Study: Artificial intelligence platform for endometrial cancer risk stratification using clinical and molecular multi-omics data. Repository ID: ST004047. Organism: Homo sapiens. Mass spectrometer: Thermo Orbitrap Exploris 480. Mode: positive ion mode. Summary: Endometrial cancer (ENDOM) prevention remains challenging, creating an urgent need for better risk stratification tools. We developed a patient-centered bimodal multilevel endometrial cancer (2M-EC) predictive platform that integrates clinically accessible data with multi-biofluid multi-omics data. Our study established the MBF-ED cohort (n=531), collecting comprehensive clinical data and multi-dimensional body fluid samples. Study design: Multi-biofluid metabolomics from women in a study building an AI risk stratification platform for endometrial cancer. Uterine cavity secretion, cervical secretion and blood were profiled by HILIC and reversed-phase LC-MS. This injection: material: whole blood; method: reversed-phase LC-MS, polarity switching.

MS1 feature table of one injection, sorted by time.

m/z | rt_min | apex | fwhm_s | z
72.045 | 5.41 | 5.8e5 | 3 | -
339.171 | 5.41 | 5.1e5 | 4 | -
267.121 | 5.41 | 4.3e5 | 7 | -
271.166 | 5.42 | 1.1e6 | 5 | -
293.148 | 5.42 | 1.1e6 | 5 | -
429.173 | 5.42 | 6.1e5 | 5 | 1
793.409 | 5.42 | 6.0e5 | 3 | 3
295.206 | 5.42 | 5.1e5 | 5 | -
123.117 | 5.42 | 4.3e5 | 15 | -
565.262 | 5.44 | 2.1e6 | 7 | 1
313.216 | 5.44 | 1.2e6 | 6 | 1
255.058 | 5.44 | 5.8e5 | 3 | -
458.202 | 5.44 | 5.7e5 | 3 | -
343.086 | 5.44 | 5.2e5 | 4 | -
463.158 | 5.44 | 4.4e5 | 4 | -
331.227 | 5.45 | 2.1e6 | 5 | 1
88.023 | 5.45 | 9.2e5 | 28 | -
365.233 | 5.45 | 6.8e5 | 3 | -
79.018 | 5.46 | 2.4e6 | 7 | -
361.139 | 5.46 | 4.5e5 | 7 | -
98.975 | 5.47 | 4.0e6 | 30 | -
167.070 | 5.47 | 5.1e5 | 3 | -
219.175 | 5.48 | 1.6e6 | 4 | 1
288.160 | 5.48 | 7.8e5 | 4 | -
123.080 | 5.49 | 4.8e5 | 5 | -
486.173 | 5.50 | 4.6e5 | 5 | -
406.151 | 5.50 | 4.1e5 | 3 | -
170.060 | 5.50 | 4.1e5 | 5 | -
102.091 | 5.52 | 3.9e6 | 13 | -
464.192 | 5.52 | 1.9e6 | 5 | 1
469.205 | 5.52 | 5.2e5 | 3 | -
300.217 | 5.53 | 6.3e5 | 5 | -
389.122 | 5.54 | 8.5e5 | 5 | -
367.140 | 5.55 | 1.8e6 | 3 | 1
349.129 | 5.55 | 9.5e5 | 3 | -
231.113 | 5.56 | 5.5e5 | 5 | -
347.222 | 5.57 | 2.9e6 | 4 | 1
439.164 | 5.57 | 2.0e6 | 4 | 1
585.228 | 5.57 | 1.9e6 | 4 | 1
333.144 | 5.57 | 1.8e6 | 4 | 1
329.211 | 5.57 | 1.6e6 | 4 | 1
558.291 | 5.57 | 1.2e6 | 4 | -
349.140 | 5.57 | 1.0e6 | 4 | -
365.232 | 5.57 | 8.4e5 | 4 | -
563.246 | 5.58 | 2.7e6 | 4 | 1
312.217 | 5.58 | 1.7e6 | 4 | -
617.260 | 5.58 | 1.3e6 | 7 | 1
315.080 | 5.59 | 1.6e6 | 3 | -
431.148 | 5.60 | 4.4e5 | 3 | -
176.071 | 5.62 | 2.0e6 | 4 | -
288.160 | 5.62 | 1.2e6 | 3 | -
379.070 | 5.62 | 5.8e5 | 3 | -
571.249 | 5.62 | 5.0e5 | 3 | -
486.174 | 5.62 | 4.2e5 | 3 | -
361.201 | 5.63 | 4.1e6 | 3 | 1
357.088 | 5.63 | 1.9e6 | 4 | 1
160.042 | 5.63 | 1.8e6 | 4 | -
198.149 | 5.63 | 1.2e6 | 3 | -
238.142 | 5.63 | 1.1e6 | 3 | -
267.123 | 5.63 | 8.9e5 | 3 | -
335.106 | 5.63 | 7.4e5 | 4 | -
307.115 | 5.63 | 5.2e5 | 3 | -
114.037 | 5.63 | 4.2e5 | 3 | -
82.537 | 5.64 | 2.4e6 | 48 | -
453.143 | 5.64 | 1.6e6 | 3 | 1
475.126 | 5.64 | 5.7e5 | 3 | -
145.134 | 5.64 | 4.3e5 | 59 | -
144.138 | 5.64 | 4.2e5 | 15 | -
163.039 | 5.65 | 1.4e6 | 4 | -
496.208 | 5.67 | 9.6e5 | 4 | -
539.283 | 5.67 | 7.6e5 | 3 | -
312.217 | 5.68 | 1.5e6 | 4 | -
244.986 | 5.68 | 1.2e6 | 5 | -
79.018 | 5.69 | 3.5e6 | 19 | -
90.526 | 5.69 | 2.5e6 | 31 | -
453.152 | 5.70 | 1.3e6 | 3 | -
227.212 | 5.71 | 1.6e6 | 3 | -
250.178 | 5.71 | 1.5e6 | 3 | -
310.210 | 5.71 | 1.4e6 | 3 | -
210.185 | 5.71 | 1.3e6 | 5 | -
327.195 | 5.71 | 9.6e5 | 3 | -
263.270 | 5.71 | 5.3e5 | 28 | -
349.139 | 5.73 | 9.1e5 | 3 | -
570.310 | 5.74 | 6.3e5 | 3 | -
332.243 | 5.75 | 3.3e6 | 7 | 1
302.233 | 5.75 | 9.6e5 | 5 | -
321.121 | 5.75 | 4.4e5 | 9 | -
353.187 | 5.76 | 4.2e6 | 5 | -
375.169 | 5.76 | 1.3e6 | 5 | -
211.094 | 5.76 | 1.1e6 | 3 | -
314.179 | 5.76 | 9.4e5 | 3 | -
442.161 | 5.76 | 7.6e5 | 6 | -
275.210 | 5.76 | 6.4e5 | 3 | -
234.050 | 5.77 | 2.2e6 | 3 | -
190.086 | 5.77 | 7.5e5 | 3 | -
315.134 | 5.78 | 1.4e6 | 7 | -
430.270 | 5.78 | 1.2e6 | 3 | -
202.216 | 5.80 | 4.0e6 | 4 | -
144.138 | 5.80 | 6.5e5 | 5 | -
107.967 | 5.80 | 5.1e5 | 26 | -
205.081 | 5.88 | 1.1e6 | 3 | -
268.188 | 5.89 | 7.5e5 | 3 | -
490.207 | 5.90 | 7.6e5 | 4 | -
84.044 | 5.90 | 5.6e5 | 66 | -
228.196 | 5.90 | 4.7e5 | 3 | -
617.260 | 5.91 | 6.0e5 | 4 | -
471.013 | 5.92 | 1.1e6 | 3 | -
197.081 | 5.94 | 2.2e6 | 4 | -
546.255 | 5.94 | 9.2e5 | 4 | -
551.210 | 5.95 | 1.7e6 | 4 | -
236.927 | 5.96 | 2.2e6 | 7 | -
615.245 | 5.96 | 6.2e5 | 13 | -
234.930 | 5.97 | 3.2e6 | 7 | -
439.164 | 5.97 | 1.9e6 | 3 | -
565.262 | 5.97 | 1.1e6 | 4 | -
649.251 | 5.97 | 5.7e5 | 9 | -
87.044 | 5.98 | 1.3e6 | 5 | -
331.226 | 5.98 | 8.9e5 | 3 | -
140.105 | 5.99 | 1.4e6 | 188 | -
387.145 | 5.99 | 1.2e6 | 3 | -
336.215 | 5.99 | 5.8e5 | 3 | -
212.164 | 6.01 | 3.8e6 | 3 | -
315.134 | 6.01 | 3.2e6 | 4 | -
252.157 | 6.01 | 3.0e6 | 3 | -
304.039 | 6.01 | 7.4e5 | 3 | -
541.299 | 6.01 | 7.1e5 | 3 | -
282.057 | 6.02 | 3.1e6 | 3 | -
262.982 | 6.02 | 6.4e5 | 19 | -
263.173 | 6.03 | 4.1e6 | 3 | -
241.191 | 6.03 | 3.0e6 | 3 | -
631.240 | 6.03 | 7.6e5 | 6 | -
214.180 | 6.03 | 6.1e5 | 3 | -
258.030 | 6.03 | 4.8e5 | 7 | -
114.091 | 6.03 | 4.2e5 | 4 | -
358.259 | 6.06 | 1.6e6 | 4 | -
471.176 | 6.06 | 1.0e6 | 3 | -
355.048 | 6.07 | 1.0e6 | 5 | -
203.065 | 6.07 | 9.6e5 | 5 | -
198.185 | 6.08 | 4.5e6 | 4 | 1
163.148 | 6.08 | 1.9e6 | 4 | -
399.012 | 6.08 | 8.6e5 | 3 | -
199.169 | 6.08 | 7.4e5 | 3 | -
181.159 | 6.09 | 2.3e6 | 4 | -
190.126 | 6.09 | 1.1e6 | 4 | -
223.133 | 6.09 | 8.8e5 | 3 | -
335.200 | 6.09 | 8.5e5 | 3 | -
321.121 | 6.09 | 5.7e5 | 3 | -
195.102 | 6.10 | 3.5e6 | 3 | -
277.105 | 6.10 | 2.7e6 | 3 | -
387.145 | 6.10 | 8.4e5 | 3 | -
212.020 | 6.11 | 6.0e6 | 3 | -
237.112 | 6.11 | 2.4e6 | 3 | -
621.232 | 6.11 | 7.5e5 | 5 | -
299.087 | 6.11 | 7.3e5 | 3 | -
599.250 | 6.12 | 2.8e6 | 7 | 1
565.262 | 6.13 | 2.0e6 | 3 | 1
560.306 | 6.13 | 1.0e6 | 4 | -
313.216 | 6.13 | 4.7e5 | 3 | -
303.134 | 6.14 | 4.4e5 | 3 | -
601.265 | 6.16 | 3.1e6 | 4 | 1
267.123 | 6.16 | 1.3e6 | 5 | -
623.248 | 6.16 | 8.7e5 | 6 | 1
471.176 | 6.16 | 6.6e5 | 3 | -
315.134 | 6.17 | 3.6e6 | 5 | -
414.300 | 6.17 | 8.6e5 | 5 | -
617.260 | 6.17 | 5.8e5 | 7 | -
347.221 | 6.18 | 1.0e6 | 5 | -
563.246 | 6.18 | 1.0e6 | 3 | -
329.211 | 6.18 | 6.3e5 | 3 | -
239.149 | 6.19 | 4.9e5 | 5 | -
179.064 | 6.19 | 4.6e5 | 3 | -
300.142 | 6.20 | 1.5e6 | 13 | -
309.108 | 6.20 | 7.0e5 | 3 | -
615.245 | 6.20 | 6.4e5 | 8 | -
499.064 | 6.21 | 7.0e5 | 9 | -
236.162 | 6.22 | 1.1e6 | 4 | -
259.001 | 6.22 | 9.3e5 | 3 | -
422.100 | 6.22 | 9.0e5 | 3 | -
214.180 | 6.22 | 8.3e5 | 4 | -
295.152 | 6.22 | 6.5e5 | 3 | -
439.121 | 6.22 | 5.2e5 | 6 | -
607.253 | 6.24 | 2.6e6 | 4 | 1
568.244 | 6.24 | 5.7e5 | 4 | -
629.234 | 6.24 | 4.5e5 | 3 | -
175.985 | 6.24 | 4.3e5 | 16 | -
118.086 | 6.24 | 4.1e5 | 9 | -
340.248 | 6.25 | 9.5e5 | 4 | -
462.267 | 6.25 | 4.8e5 | 7 | -
301.118 | 6.28 | 1.5e6 | 13 | -
274.184 | 6.28 | 4.9e5 | 6 | -
284.973 | 6.30 | 4.7e5 | 68 | -
412.284 | 6.31 | 1.1e6 | 7 | 1
186.995 | 6.32 | 7.4e5 | 37 | -
466.197 | 6.32 | 4.6e5 | 3 | -
296.256 | 6.33 | 2.7e6 | 3 | -
228.269 | 6.33 | 1.5e6 | 5 | -
256.264 | 6.33 | 8.5e5 | 3 | -
439.193 | 6.33 | 7.4e5 | 4 | -
665.245 | 6.34 | 4.0e6 | 4 | 1
318.300 | 6.34 | 1.5e6 | 4 | -
